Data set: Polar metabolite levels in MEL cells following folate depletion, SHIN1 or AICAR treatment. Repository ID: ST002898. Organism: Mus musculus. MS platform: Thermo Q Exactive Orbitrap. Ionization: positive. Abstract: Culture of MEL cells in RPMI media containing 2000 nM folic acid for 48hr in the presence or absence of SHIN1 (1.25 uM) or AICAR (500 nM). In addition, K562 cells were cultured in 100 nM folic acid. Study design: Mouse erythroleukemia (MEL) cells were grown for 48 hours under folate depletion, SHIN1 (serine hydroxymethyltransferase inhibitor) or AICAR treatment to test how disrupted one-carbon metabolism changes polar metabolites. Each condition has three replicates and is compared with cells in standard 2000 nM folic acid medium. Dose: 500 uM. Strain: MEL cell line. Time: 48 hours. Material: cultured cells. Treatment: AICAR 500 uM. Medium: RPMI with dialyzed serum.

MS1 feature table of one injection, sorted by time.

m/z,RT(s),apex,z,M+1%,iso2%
266.096,538,3.9e5,-,-,-
258.140,540,1.1e6,-,-,-
386.169,540,9.2e5,-,-,-
258.076,540,8.8e5,-,-,-
344.073,540,4.9e5,-,-,-
440.061,540,4.3e5,-,-,-
260.763,540,3.2e5,-,-,-
91.717,540,3.2e5,-,-,-
431.148,541,2.9e5,-,-,-
445.163,543,7.1e5,-,-,-
83.060,543,6.2e5,-,-,-
318.077,543,4.6e5,-,-,-
227.223,543,4.2e5,-,-,-
260.759,543,2.6e5,-,-,-
119.045,545,1.2e6,-,-,-
198.098,545,7.0e5,-,-,-
193.083,545,6.0e5,-,-,-
203.053,545,4.9e5,-,-,-
180.087,545,4.5e5,-,-,-
414.065,545,4.0e5,-,-,-
309.130,545,3.8e5,-,-,-
297.057,546,5.5e5,-,-,-
405.209,546,3.4e5,-,-,-
333.086,547,1.5e6,-,-,-
398.110,547,1.2e6,1,18,-
230.096,547,4.8e5,-,-,-
157.080,547,3.9e5,-,-,-
302.071,547,3.5e5,-,-,-
201.051,547,3.4e5,-,-,-
144.066,547,2.8e5,-,-,-
278.087,547,2.6e5,-,-,-
414.084,547,2.4e5,-,-,-
320.091,549,1.7e6,-,-,-
950.597,549,3.2e5,-,-,-
154.044,549,2.8e5,-,-,-
192.040,549,2.8e5,-,-,-
950.820,549,2.6e5,-,-,-
330.139,549,2.4e5,-,-,-
252.144,552,2.1e6,-,-,-
154.100,552,9.8e5,-,-,-
248.035,552,6.3e5,-,-,-
158.165,552,6.2e5,-,-,-
469.071,552,6.1e5,1,8,-
123.040,552,3.4e5,-,-,-
339.108,552,2.8e5,-,-,-
233.114,552,2.6e5,-,-,-
74.060,552,2.5e5,-,-,-
426.048,552,2.5e5,-,-,-
72.081,552,2.5e5,-,-,-
342.073,553,2.6e5,-,-,-
147.029,554,1.1e6,-,-,-
130.057,554,1.0e6,-,-,-
316.127,554,8.5e5,1,12,-
130.010,554,7.7e5,-,-,-
130.043,554,7.3e5,-,-,-
191.040,554,6.8e5,-,-,-
235.634,554,6.6e5,-,-,-
185.032,554,6.1e5,-,-,-
152.032,554,5.4e5,-,-,-
189.124,554,5.1e5,-,-,-
197.092,554,3.7e5,-,-,-
694.126,554,3.0e5,-,-,-
147.060,554,2.4e5,-,-,-
394.136,555,8.4e5,-,-,-
131.047,556,1.2e6,-,-,-
358.164,556,9.4e5,1,16,-
85.048,556,9.2e5,-,-,-
151.048,556,8.8e5,-,-,-
293.145,556,7.0e5,-,-,-
230.114,556,5.5e5,-,-,-
112.039,556,3.6e5,-,-,-
215.223,556,3.1e5,-,-,-
315.128,556,3.0e5,-,-,-
130.046,558,1.9e6,-,-,-
126.022,558,8.6e5,-,-,-
280.092,558,7.5e5,-,-,-
147.056,558,5.3e5,-,-,-
384.549,558,5.1e5,2,44,-
130.033,558,3.7e5,-,-,-
85.028,558,3.2e5,-,-,-
361.087,558,3.1e5,-,-,-
384.051,558,2.6e5,-,-,-
542.069,560,1.5e6,1,20,7
260.114,560,5.4e5,-,-,-
428.037,560,5.1e5,1,6,-
309.129,560,2.6e5,-,-,-
686.098,561,1.3e6,1,27,-
73.790,561,1.0e6,-,-,-
73.789,561,7.3e5,-,-,-
174.088,561,5.1e5,-,-,-
524.059,561,3.9e5,1,10,-
220.082,561,3.4e5,-,-,-
330.095,561,3.3e5,-,-,-
219.061,561,2.6e5,-,-,-
348.140,563,4.3e5,-,-,-
171.149,563,4.3e5,-,-,-
848.135,563,3.2e5,-,-,-
424.571,563,2.6e5,-,-,-
361.057,564,4.7e5,-,-,-
141.018,565,1.2e6,-,-,-
